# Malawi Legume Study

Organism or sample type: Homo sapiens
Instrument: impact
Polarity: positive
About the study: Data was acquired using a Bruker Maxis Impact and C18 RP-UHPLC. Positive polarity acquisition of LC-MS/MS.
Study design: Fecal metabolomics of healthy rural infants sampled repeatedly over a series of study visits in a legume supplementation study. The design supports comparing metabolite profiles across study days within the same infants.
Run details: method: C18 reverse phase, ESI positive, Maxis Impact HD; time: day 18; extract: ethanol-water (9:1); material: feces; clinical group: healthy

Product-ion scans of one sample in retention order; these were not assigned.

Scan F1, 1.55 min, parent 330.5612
144.050[0.16]
149.063[0.18]
162.058[1.00]
163.060[0.22]
190.051[0.31]
208.062[0.27]
218.012[0.12]
220.033[0.16]
236.034[0.10]
238.038[0.17]
254.035[0.18]
256.049[0.19]
282.031[0.61]
300.039[0.10]

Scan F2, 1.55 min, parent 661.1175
162.060[0.10]
208.062[0.16]
238.040[0.07]
256.052[0.11]
264.020[0.26]
273.024[0.08]
282.030[0.50]
300.039[0.08]
453.062[1.00]
453.549[0.07]
454.063[0.26]
471.072[0.36]
472.037[0.07]
472.076[0.10]

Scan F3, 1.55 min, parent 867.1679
238.040[0.06]
246.009[0.11]
264.020[0.14]
270.031[0.05]
282.030[0.39]
283.035[0.05]
300.041[0.10]
453.059[1.00]
454.067[0.13]
471.073[0.26]
472.060[0.06]
494.089[0.05]
660.117[0.27]
661.127[0.13]

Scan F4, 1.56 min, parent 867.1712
238.037[0.05]
264.021[0.31]
281.989[0.05]
282.031[0.66]
283.031[0.09]
409.888[0.05]
453.010[0.09]
453.060[1.00]
454.061[0.20]
471.071[0.48]
472.078[0.09]
494.091[0.06]
660.118[0.41]
661.118[0.17]

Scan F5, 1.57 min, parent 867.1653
192.035[0.05]
246.010[0.08]
256.046[0.05]
264.018[0.18]
265.023[0.04]
282.029[0.59]
300.040[0.05]
453.063[1.00]
454.060[0.33]
455.071[0.08]
471.076[0.43]
472.074[0.13]
660.111[0.33]
661.115[0.11]

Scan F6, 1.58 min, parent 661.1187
190.049[0.11]
208.062[0.19]
210.047[0.08]
246.004[0.08]
264.020[0.21]
273.028[0.13]
282.030[0.54]
283.037[0.13]
300.045[0.09]
359.037[0.08]
453.063[1.00]
454.060[0.21]
471.069[0.49]
472.077[0.10]

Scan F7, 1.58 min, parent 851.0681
230.045[1.00]
231.047[0.10]
437.077[0.05]
447.458[0.04]
461.055[0.03]
482.457[0.04]
493.514[0.03]
496.936[0.03]
519.494[0.03]
537.915[0.04]
559.000[0.03]
644.006[0.14]
645.017[0.04]
659.441[0.04]

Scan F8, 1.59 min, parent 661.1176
162.056[0.10]
202.019[0.06]
208.060[0.06]
238.039[0.13]
252.028[0.07]
264.022[0.18]
273.025[0.11]
282.032[0.31]
359.045[0.08]
453.061[1.00]
454.067[0.20]
455.062[0.07]
471.073[0.31]
472.077[0.09]

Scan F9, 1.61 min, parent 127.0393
84.965[1.00]
93.955[0.30]
98.064[0.28]
100.043[0.27]
102.975[0.70]
121.000[0.23]

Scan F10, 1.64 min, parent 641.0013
274.072[0.22]
332.940[0.23]
347.658[0.25]
425.933[0.22]
445.436[0.20]
472.032[0.34]
518.004[0.28]
519.218[0.22]
568.968[0.22]
582.007[0.28]
601.958[0.22]
602.023[0.41]
610.104[0.34]
641.010[1.00]

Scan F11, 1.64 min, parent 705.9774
162.052[0.10]
212.088[0.12]
329.918[0.12]
352.950[0.17]
408.079[0.11]
454.915[0.11]
512.082[0.18]
545.597[0.10]
582.022[0.11]
584.952[0.12]
602.022[0.16]
640.481[0.13]
644.009[1.00]
705.979[0.62]

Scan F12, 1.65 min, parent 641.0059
247.929[0.13]
263.009[0.15]
273.008[0.14]
429.000[0.16]
465.426[0.13]
496.453[0.18]
498.835[0.18]
535.136[0.17]
556.782[0.17]
602.027[0.45]
603.028[0.13]
622.022[0.15]
622.066[0.17]
641.007[1.00]

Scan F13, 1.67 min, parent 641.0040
273.875[0.21]
296.935[0.26]
310.962[0.31]
326.813[0.26]
329.963[0.21]
330.965[0.22]
452.380[0.26]
463.210[0.25]
471.899[0.23]
537.492[0.26]
582.018[0.26]
602.016[0.64]
603.438[0.26]
641.010[1.00]

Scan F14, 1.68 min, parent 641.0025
228.907[0.16]
271.894[0.09]
403.996[0.16]
424.864[0.12]
456.001[0.10]
481.551[0.10]
517.999[0.12]
522.003[0.09]
534.890[0.10]
562.022[0.10]
571.908[0.11]
602.022[0.27]
622.022[0.12]
641.004[1.00]

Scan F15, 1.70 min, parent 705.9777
84.964[0.12]
323.936[0.04]
366.935[0.04]
378.038[0.08]
424.105[0.05]
497.830[0.05]
519.982[0.06]
602.046[0.05]
603.030[0.06]
622.031[0.08]
644.012[1.00]
644.065[0.06]
645.005[0.11]
646.019[0.05]

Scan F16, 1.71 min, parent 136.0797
105.042[0.08]
125.012[0.05]
136.079[1.00]

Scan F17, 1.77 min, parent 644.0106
309.981[0.03]
337.205[0.02]
361.661[0.02]
371.429[0.02]
393.965[0.03]
499.123[0.03]
538.030[0.02]
601.935[0.03]
602.026[0.06]
603.012[0.07]
640.999[0.14]
641.508[0.07]
641.990[0.02]
644.010[1.00]

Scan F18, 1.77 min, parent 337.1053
157.105[0.05]
175.032[0.07]
201.006[0.05]
209.094[0.06]
237.128[0.05]
242.035[0.05]
294.911[0.06]
305.940[0.07]
310.668[0.08]
313.201[0.06]
320.118[0.07]
329.008[0.05]
331.224[0.13]
337.102[1.00]

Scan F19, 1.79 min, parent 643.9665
160.991[0.16]
275.210[0.14]
316.937[0.16]
330.921[0.15]
337.008[0.14]
351.967[0.19]
460.558[0.22]
562.035[0.17]
563.055[0.20]
602.020[0.41]
603.025[0.21]
640.928[0.16]
641.008[1.00]
641.504[0.34]

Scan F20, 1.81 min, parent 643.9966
229.066[0.08]
266.993[0.08]
304.984[0.07]
356.885[0.08]
437.072[0.08]
475.903[0.08]
544.993[0.10]
585.257[0.08]
592.684[0.08]
602.023[0.46]
603.043[0.08]
641.002[1.00]
641.513[0.38]
642.011[0.12]

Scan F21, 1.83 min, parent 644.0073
243.939[0.08]
269.953[0.05]
274.924[0.03]
416.980[0.03]
441.665[0.03]
461.693[0.04]
472.104[0.03]
519.999[0.03]
552.687[0.03]
602.031[0.04]
640.897[0.03]
640.997[0.13]
641.508[0.04]
644.010[1.00]

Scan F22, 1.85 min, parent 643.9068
101.064[0.28]
330.943[0.29]
471.029[0.34]
500.004[0.41]
505.021[0.26]
568.036[0.26]
602.035[0.66]
603.012[0.27]
607.569[0.30]
613.571[0.28]
636.076[0.28]
641.003[1.00]
641.496[0.66]
642.016[0.32]

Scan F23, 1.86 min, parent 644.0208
267.936[0.11]
298.067[0.14]
301.374[0.13]
357.235[0.12]
374.996[0.14]
475.025[0.14]
477.999[0.16]
490.276[0.17]
560.461[0.11]
580.469[0.12]
602.019[0.36]
640.996[1.00]
641.506[0.33]
641.996[0.32]

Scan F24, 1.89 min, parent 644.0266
105.040[0.14]
291.014[0.12]
512.841[0.13]
515.933[0.14]
520.609[0.12]
550.082[0.10]
582.006[0.29]
592.570[0.11]
602.008[0.41]
602.036[0.40]
640.750[0.11]
641.010[1.00]
641.228[0.12]
641.499[0.32]

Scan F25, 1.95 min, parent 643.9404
183.955[0.18]
273.925[0.12]
499.799[0.12]
582.011[0.17]
589.409[0.13]
602.014[0.25]
603.026[0.25]
617.939[0.22]
630.989[0.13]
640.928[0.14]
641.002[1.00]
641.059[0.14]
641.412[0.12]
641.521[0.23]

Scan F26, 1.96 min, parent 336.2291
100.078[0.51]
163.018[0.63]
170.169[0.51]
206.120[1.00]
214.026[0.63]
217.006[0.43]
244.063[0.47]
251.096[0.39]
270.910[0.43]
291.990[0.39]
311.183[0.45]
313.180[0.41]
319.200[0.43]
320.208[0.39]

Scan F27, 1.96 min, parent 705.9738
275.032[0.07]
300.955[0.07]
403.702[0.12]
494.908[0.06]
561.018[0.07]
575.950[0.06]
582.009[0.11]
602.030[0.20]
606.414[0.06]
608.125[0.07]
638.513[0.07]
644.012[1.00]
645.035[0.12]
648.097[0.07]

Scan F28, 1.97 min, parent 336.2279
143.148[0.17]
147.049[0.19]
164.078[0.15]
174.130[0.15]
182.124[0.15]
206.123[0.18]
207.122[0.18]
248.962[0.18]
268.891[0.19]
298.012[0.19]
311.047[0.15]
313.190[0.23]
319.191[0.18]
336.232[1.00]

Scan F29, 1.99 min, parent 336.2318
112.123[0.27]
122.991[0.15]
127.045[0.19]
162.060[0.16]
162.921[0.18]
204.124[0.20]
206.134[0.17]
239.122[0.21]
247.201[0.33]
277.192[0.18]
286.101[0.19]
319.200[0.16]
320.211[0.16]
336.232[1.00]

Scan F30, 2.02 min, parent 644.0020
307.994[0.02]
310.176[0.02]
371.955[0.02]
409.242[0.02]
493.764[0.03]
519.998[0.02]
542.016[0.02]
582.026[0.03]
602.027[0.07]
605.755[0.02]
641.012[0.20]
641.515[0.08]
641.991[0.02]
644.011[1.00]

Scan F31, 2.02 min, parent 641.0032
150.059[0.15]
285.949[0.19]
319.010[0.16]
376.938[0.19]
384.851[0.19]
407.071[0.18]
449.971[0.18]
480.194[0.18]
518.001[0.20]
562.012[0.26]
602.026[0.69]
603.019[0.18]
637.961[0.40]
640.995[1.00]

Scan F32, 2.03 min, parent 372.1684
161.109[0.47]
179.099[0.45]
237.924[0.43]
247.932[0.86]
288.971[0.58]
291.947[0.43]
313.946[0.59]
328.942[0.47]
329.667[0.46]
338.003[1.00]
338.967[0.50]
347.995[0.74]
360.020[0.43]
372.169[0.47]

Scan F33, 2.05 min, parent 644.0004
310.944[0.12]
319.947[0.12]
373.966[0.13]
438.383[0.12]
491.037[0.14]
518.017[0.12]
545.318[0.13]
579.998[0.13]
591.295[0.12]
602.027[0.23]
603.004[0.12]
641.000[1.00]
641.203[0.16]
641.507[0.44]

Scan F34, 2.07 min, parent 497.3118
147.050[0.17]
266.006[0.08]
302.063[0.09]
303.168[0.11]
337.108[0.08]
337.202[0.07]
347.230[0.08]
377.246[0.11]
378.262[0.08]
398.944[0.09]
401.073[0.14]
470.946[0.09]
495.296[0.18]
497.314[1.00]

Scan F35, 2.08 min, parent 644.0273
165.025[0.13]
185.915[0.11]
472.941[0.12]
508.855[0.12]
537.938[0.13]
542.014[0.14]
562.853[0.11]
564.679[0.12]
572.766[0.11]
582.024[0.12]
602.026[0.71]
631.585[0.12]
641.008[1.00]
641.969[0.12]

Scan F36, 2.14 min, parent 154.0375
95.089[0.63]
108.874[0.67]
109.104[0.57]
113.970[0.83]
126.008[0.63]
129.066[0.77]
140.037[0.93]
143.092[1.00]
146.036[0.67]

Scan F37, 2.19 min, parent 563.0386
140.076[0.08]
180.034[0.08]
230.011[0.08]
271.033[0.16]
293.013[1.00]
294.016[0.17]
295.015[0.26]
388.894[0.09]
397.429[0.09]
423.253[0.10]
433.053[0.08]
439.192[0.11]
472.562[0.09]
561.176[0.10]

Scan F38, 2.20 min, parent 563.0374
174.048[0.05]
186.025[0.07]
215.139[0.06]
250.025[0.06]
267.041[0.05]
271.035[0.13]
272.041[0.05]
293.014[1.00]
294.024[0.06]
295.015[0.24]
344.992[0.06]
352.165[0.06]
364.013[0.06]
439.190[0.06]

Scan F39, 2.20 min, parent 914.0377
236.984[0.11]
293.013[1.00]
295.006[0.09]
311.035[0.12]
440.893[0.10]
449.007[0.09]
476.442[0.10]
537.463[0.09]
622.027[0.09]
635.003[0.11]
646.594[0.13]
677.925[0.09]
726.623[0.11]
869.970[0.09]

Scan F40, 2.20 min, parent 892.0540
156.016[0.21]
247.938[0.06]
271.034[0.59]
272.031[0.10]
273.057[0.04]
309.980[0.04]
416.966[0.04]
448.943[0.05]
455.988[0.05]
558.016[0.08]
622.030[1.00]
623.027[0.14]
624.039[0.05]
783.931[0.04]

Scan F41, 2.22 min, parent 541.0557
92.055[0.05]
126.057[0.03]
156.015[0.36]
157.015[0.04]
197.082[0.03]
250.999[0.03]
271.034[1.00]
271.122[0.03]
272.034[0.10]
273.025[0.12]
364.015[0.03]
448.973[0.04]
456.184[0.04]
516.734[0.03]

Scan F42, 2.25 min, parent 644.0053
137.024[0.03]
140.064[0.03]
225.951[0.03]
254.976[0.03]
302.929[0.03]
328.734[0.03]
351.000[0.03]
412.839[0.05]
478.040[0.03]
505.017[0.03]
602.017[0.11]
640.999[0.20]
641.524[0.07]
644.013[1.00]

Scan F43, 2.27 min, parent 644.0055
270.032[0.08]
294.127[0.07]
352.952[0.07]
359.068[0.08]
411.062[0.07]
479.731[0.08]
508.559[0.07]
541.999[0.11]
548.083[0.07]
602.027[0.29]
606.056[0.07]
641.000[0.33]
641.510[0.19]
644.010[1.00]

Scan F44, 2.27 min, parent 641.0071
133.972[0.15]
145.053[0.14]
212.918[0.14]
369.086[0.15]
371.002[0.12]
393.003[0.13]
419.045[0.12]
447.427[0.13]
463.163[0.12]
565.135[0.12]
582.021[0.16]
602.025[0.47]
639.289[0.15]
641.003[1.00]

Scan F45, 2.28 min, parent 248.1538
107.052[0.11]
112.115[0.16]
114.075[0.14]
119.054[0.15]
155.120[0.21]
197.063[0.14]
208.095[0.10]
218.137[0.14]
221.106[0.12]
225.091[1.00]
227.145[0.23]
229.205[0.63]
239.109[0.11]
248.156[0.62]

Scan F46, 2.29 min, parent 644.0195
348.986[0.04]
423.059[0.05]
476.974[0.07]
494.678[0.04]
495.307[0.07]
518.020[0.04]
520.033[0.07]
562.010[0.09]
582.594[0.04]
602.007[0.16]
637.900[0.07]
641.011[0.16]
641.483[0.08]
644.013[1.00]

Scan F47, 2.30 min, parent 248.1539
85.094[0.08]
112.116[0.18]
119.053[0.13]
129.142[0.15]
155.120[0.35]
210.067[0.15]
212.176[0.07]
225.093[0.89]
226.098[0.17]
227.151[0.14]
229.203[0.45]
230.205[0.09]
240.145[0.08]
248.154[1.00]

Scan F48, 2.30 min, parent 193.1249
91.057[0.42]
93.074[0.21]
115.964[0.21]
120.085[0.19]
131.085[0.16]
133.107[0.47]
134.944[0.21]
135.047[1.00]
137.063[0.30]
146.061[0.37]
161.028[0.23]
174.056[0.16]
182.038[0.39]
193.124[0.21]

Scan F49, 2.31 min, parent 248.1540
112.118[0.14]
113.075[0.07]
119.054[0.07]
129.142[0.12]
131.052[0.06]
155.120[0.41]
210.070[0.10]
212.175[0.08]
225.093[1.00]
226.096[0.19]
227.148[0.11]
229.204[0.50]
230.208[0.08]
248.155[1.00]

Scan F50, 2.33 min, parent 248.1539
84.086[0.04]
112.116[0.07]
113.076[0.04]
119.054[0.09]
129.144[0.04]
155.121[0.30]
203.227[0.04]
212.176[0.04]
225.093[0.83]
226.096[0.15]
227.149[0.10]
229.204[0.44]
239.106[0.04]
248.154[1.00]

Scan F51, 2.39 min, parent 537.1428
187.011[0.17]
205.018[0.51]
223.028[0.78]
224.031[0.15]
241.040[0.83]
242.042[0.18]
259.045[0.15]
371.086[0.79]
372.085[0.12]
381.084[0.07]
389.091[1.00]
390.086[0.20]
391.090[0.07]
427.037[0.07]

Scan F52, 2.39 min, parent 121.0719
78.990[0.58]
93.074[1.00]
103.059[0.56]
105.048[0.84]
109.008[0.48]
112.022[1.00]
116.034[0.42]

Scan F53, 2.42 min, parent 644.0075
182.998[0.05]
276.104[0.05]
322.876[0.06]
368.010[0.05]
455.992[0.07]
540.010[0.05]
576.165[0.06]
582.012[0.08]
602.022[0.17]
622.046[0.08]
634.717[0.05]
641.004[0.20]
642.006[0.09]
644.010[1.00]

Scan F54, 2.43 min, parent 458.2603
149.062[0.38]
150.062[0.42]
164.075[0.46]
192.018[0.42]
206.122[0.62]
222.133[0.41]
276.209[0.46]
292.044[0.42]
293.187[1.00]
325.139[0.48]
336.977[0.38]
370.977[0.38]
407.150[0.39]
456.362[0.39]

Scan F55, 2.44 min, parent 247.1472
84.086[0.25]
155.121[0.62]
167.092[0.15]
171.047[0.14]
194.072[0.17]
203.089[0.14]
209.098[0.33]
211.126[0.19]
225.095[0.35]
229.204[1.00]
230.206[0.15]
237.092[0.28]
238.154[0.43]
239.135[0.38]

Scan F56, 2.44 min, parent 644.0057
220.946[0.04]
291.056[0.04]
353.100[0.06]
395.476[0.04]
472.771[0.04]
476.771[0.04]
517.997[0.05]
526.928[0.04]
573.862[0.04]
602.014[0.11]
603.038[0.06]
640.995[0.17]
641.877[0.04]
644.009[1.00]

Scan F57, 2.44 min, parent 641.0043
171.120[0.20]
295.041[0.22]
435.999[0.29]
448.168[0.19]
480.408[0.18]
524.935[0.21]
529.449[0.28]
540.643[0.24]
560.500[0.26]
593.352[0.17]
601.029[0.26]
601.661[0.18]
602.025[0.41]
641.009[1.00]

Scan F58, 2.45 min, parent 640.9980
153.158[0.27]
204.975[0.20]
249.086[0.16]
268.992[0.21]
284.941[0.17]
404.983[0.22]
406.002[0.17]
518.005[0.17]
540.074[0.15]
570.937[0.19]
575.818[0.17]
582.020[0.22]
602.024[0.61]
641.001[1.00]

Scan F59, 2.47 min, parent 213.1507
95.091[0.04]
125.064[0.07]
125.988[0.12]
133.103[0.09]
135.121[1.00]
136.123[0.07]
139.067[0.06]
143.995[0.05]
153.125[0.04]
162.012[0.10]
177.130[0.15]
195.139[0.29]
206.988[0.04]
213.154[0.14]

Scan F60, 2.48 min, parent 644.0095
171.115[0.06]
181.949[0.09]
191.019[0.06]
304.952[0.07]
396.936[0.06]
439.148[0.07]
450.881[0.12]
495.559[0.08]
525.910[0.08]
539.995[0.08]
602.023[0.27]
641.000[0.44]
641.515[0.19]
644.002[1.00]

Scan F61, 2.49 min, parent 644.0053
413.990[0.04]
431.037[0.05]
470.239[0.05]
499.051[0.04]
562.009[0.05]
562.655[0.04]
582.018[0.05]
602.018[0.12]
603.014[0.07]
622.027[0.04]
629.207[0.04]
640.998[0.09]
641.503[0.08]
644.010[1.00]

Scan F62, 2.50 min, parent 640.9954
215.147[0.31]
244.962[0.34]
284.900[0.28]
319.087[0.28]
349.040[0.30]
366.994[0.28]
371.981[0.30]
476.494[0.30]
541.254[0.37]
602.021[1.00]
603.031[0.41]
631.846[0.45]
638.282[0.37]
640.999[0.80]

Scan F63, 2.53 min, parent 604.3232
150.094[0.14]
162.090[0.09]
180.104[0.08]
205.133[0.08]
206.119[0.44]
275.174[0.11]
276.172[0.11]
366.220[0.13]
520.284[0.13]
521.281[0.25]
550.293[0.19]
553.898[0.07]
587.311[0.10]
604.321[1.00]

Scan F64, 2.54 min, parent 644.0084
200.144[0.07]
252.062[0.07]
285.133[0.07]
349.963[0.09]
451.023[0.07]
459.416[0.07]
475.986[0.08]
488.793[0.08]
492.228[0.09]
511.516[0.08]
602.023[0.27]
632.994[0.07]
640.996[0.26]
644.011[1.00]

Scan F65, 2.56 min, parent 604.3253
150.093[0.14]
152.078[0.06]
162.092[0.06]
180.103[0.18]
206.120[0.48]
275.178[0.13]
421.247[0.07]
442.282[0.07]
521.286[0.10]
550.295[0.11]
586.311[0.12]
587.322[0.07]
602.308[0.09]
604.325[1.00]

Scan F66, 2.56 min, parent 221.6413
79.060[0.03]
100.079[0.04]
107.053[1.00]
108.054[0.08]
121.069[0.05]
122.070[0.04]
135.082[0.04]
147.042[0.04]
155.075[0.03]
171.157[0.03]
179.067[0.03]
186.094[0.03]
206.119[0.58]
207.123[0.11]

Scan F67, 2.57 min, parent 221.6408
100.078[0.04]
107.053[1.00]
149.061[0.02]
206.119[0.42]
207.123[0.07]

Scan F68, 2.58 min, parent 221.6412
107.054[1.00]
108.057[0.03]
121.071[0.08]
149.063[0.05]
199.053[0.03]
203.064[0.02]
206.082[0.05]
206.119[0.43]
207.123[0.06]
217.073[0.02]

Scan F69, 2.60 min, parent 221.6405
84.965[0.05]
95.090[0.13]
101.084[0.07]
102.096[0.08]
107.054[1.00]
120.999[0.07]
121.071[0.23]
149.069[0.09]
159.969[0.07]
178.037[0.13]
195.003[0.10]
197.034[0.06]
206.120[0.30]
207.121[0.21]

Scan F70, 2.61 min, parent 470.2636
137.069[0.18]
147.048[0.12]
177.060[0.40]
179.075[0.19]
206.119[0.85]
207.122[0.18]
236.133[0.44]
277.186[0.21]
294.219[0.55]
306.217[0.17]
307.205[0.15]
324.220[0.17]
454.308[0.15]
470.260[1.00]

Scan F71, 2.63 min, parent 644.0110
275.068[0.08]
308.991[0.08]
312.922[0.10]
315.172[0.08]
338.109[0.08]
449.110[0.08]
455.995[0.08]
540.016[0.10]
582.019[0.08]
602.018[0.13]
603.029[0.10]
640.990[0.24]
641.494[0.12]
644.012[1.00]

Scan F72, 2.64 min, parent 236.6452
107.053[0.49]
111.986[0.07]
112.111[0.07]
122.037[0.07]
137.063[1.00]
154.090[0.08]
158.948[0.08]
166.933[0.08]
173.071[0.09]
202.097[0.20]
206.107[0.09]
206.129[0.13]
207.123[0.09]
217.084[0.10]

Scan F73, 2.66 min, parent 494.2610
118.071[0.06]
159.074[0.08]
181.005[0.09]
182.898[0.07]
187.152[0.13]
212.091[0.08]
213.148[0.08]
365.093[0.07]
442.248[0.07]
452.981[0.09]
462.144[0.06]
464.244[0.07]
492.314[0.07]
494.259[1.00]

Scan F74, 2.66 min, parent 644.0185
168.007[0.06]
207.043[0.06]
256.051[0.07]
299.130[0.05]
373.963[0.06]
376.958[0.06]
501.079[0.07]
528.575[0.06]
554.716[0.06]
582.014[0.11]
602.016[0.16]
641.023[0.21]
641.508[0.07]
644.014[1.00]

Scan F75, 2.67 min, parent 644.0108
333.067[0.10]
360.170[0.11]
367.213[0.09]
396.220[0.10]
424.963[0.09]
507.164[0.09]
529.374[0.09]
580.088[0.09]
581.529[0.09]
602.021[0.21]
637.978[0.11]
641.007[0.40]
642.007[0.30]
644.008[1.00]

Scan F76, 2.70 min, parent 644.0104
147.995[0.08]
237.870[0.09]
254.120[0.09]
286.179[0.08]
395.364[0.09]
425.238[0.10]
566.120[0.08]
582.014[0.16]
587.048[0.08]
602.030[0.37]
616.461[0.09]
641.010[0.13]
641.498[0.15]
644.010[1.00]

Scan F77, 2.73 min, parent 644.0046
245.051[0.06]
400.840[0.07]
428.368[0.07]
465.090[0.07]
471.531[0.07]
561.031[0.06]
582.017[0.06]
602.015[0.13]
622.025[0.08]
640.991[0.14]
641.184[0.08]
641.502[0.11]
641.534[0.08]
644.013[1.00]

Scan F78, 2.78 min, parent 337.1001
86.994[0.06]
120.086[0.07]
130.949[0.05]
203.002[0.06]
219.969[0.07]
272.032[0.07]
294.848[0.08]
295.100[0.06]
297.102[0.05]
297.739[0.08]
311.102[0.05]
331.221[0.07]
332.223[0.06]
337.105[1.00]

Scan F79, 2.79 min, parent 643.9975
161.068[0.22]
242.151[0.25]
295.950[0.25]
307.182[0.28]
356.039[0.25]
357.690[0.24]
377.924[0.21]
410.284[0.29]
464.285[0.26]
602.015[1.00]
606.472[0.22]
637.978[0.26]
641.018[0.92]
641.499[0.44]

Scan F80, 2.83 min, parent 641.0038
290.015[0.15]
331.946[0.18]
333.945[0.18]
343.250[0.17]
379.025[0.21]
400.007[0.16]
404.123[0.17]
511.032[0.15]
529.554[0.14]
544.879[0.18]
547.624[0.15]
582.018[0.26]
602.039[0.77]
641.000[1.00]

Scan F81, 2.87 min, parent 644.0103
162.038[0.03]
225.187[0.04]
365.872[0.03]
366.004[0.03]
383.884[0.03]
437.017[0.04]
452.909[0.03]
482.691[0.03]
502.079[0.04]
602.015[0.18]
603.045[0.03]
623.505[0.05]
641.001[0.15]
644.009[1.00]

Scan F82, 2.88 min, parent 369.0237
84.967[0.47]
161.137[0.43]
185.952[0.58]
193.937[0.41]
249.077[0.41]
299.084[0.58]
315.015[0.49]
324.170[0.42]
328.377[0.43]
348.010[0.59]
348.999[1.00]
349.077[0.44]
358.009[0.61]
360.021[0.48]

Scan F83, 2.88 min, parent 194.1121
118.071[0.53]
118.923[0.33]
129.025[0.36]
135.045[1.00]
143.979[0.31]
160.096[0.62]
188.927[0.35]
188.966[0.62]
191.072[0.47]

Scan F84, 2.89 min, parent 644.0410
130.942[0.21]
268.003[0.20]
377.725[0.23]
471.249[0.20]
474.066[0.22]
518.016[0.27]
536.134[0.26]
559.025[0.20]
570.019[0.20]
602.028[0.52]
640.014[0.24]
641.006[1.00]
641.324[0.22]
641.497[0.31]

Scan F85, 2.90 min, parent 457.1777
82.986[0.10]
86.103[0.16]
115.089[0.11]
136.078[0.10]
164.075[0.21]
324.219[0.11]
332.046[0.14]
332.098[1.00]
333.102[0.35]
337.203[0.15]
347.033[0.10]
351.088[0.14]
440.168[0.10]
454.219[0.11]

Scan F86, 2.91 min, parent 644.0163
125.036[0.04]
177.055[0.06]
433.787[0.04]
478.667[0.06]
495.869[0.05]
558.928[0.05]
559.955[0.05]
582.024[0.05]
602.016[0.11]
602.073[0.05]
607.287[0.04]
641.014[0.18]
641.523[0.10]
644.010[1.00]

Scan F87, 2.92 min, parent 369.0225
88.080[0.58]
115.089[0.58]
120.080[0.56]
127.032[0.63]
200.043[0.68]
209.880[0.68]
232.932[0.68]
247.928[0.76]
316.999[0.61]
329.003[0.58]
348.135[0.59]
348.388[0.61]
353.018[0.58]
360.015[1.00]

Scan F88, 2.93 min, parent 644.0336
191.008[0.48]
213.096[0.53]
344.850[0.50]
478.925[0.53]
512.359[0.52]
526.644[0.52]
552.038[0.61]
557.411[0.55]
601.928[0.52]
602.020[0.65]
639.975[0.56]
641.015[1.00]
641.299[0.50]
641.511[0.50]

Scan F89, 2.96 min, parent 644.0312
297.066[0.24]
351.100[0.35]
400.477[0.27]
413.886[0.22]
443.461[0.26]
478.571[0.23]
523.371[0.41]
527.006[0.24]
538.849[0.26]
602.024[0.81]
603.038[0.31]
622.049[0.27]
640.998[1.00]
641.495[0.35]

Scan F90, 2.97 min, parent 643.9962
233.847[0.19]
258.080[0.21]
327.145[0.19]
352.921[0.24]
424.853[0.27]
455.160[0.20]
487.685[0.22]
558.571[0.21]
563.031[0.21]
582.270[0.23]
586.115[0.23]
602.013[0.22]
641.009[1.00]
642.006[0.48]

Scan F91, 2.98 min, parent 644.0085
231.091[0.03]
340.073[0.04]
394.857[0.03]
507.654[0.03]
524.388[0.03]
555.122[0.02]
575.683[0.03]
602.031[0.04]
632.140[0.03]
640.644[0.02]
641.005[0.23]
641.155[0.02]
641.499[0.04]
644.008[1.00]
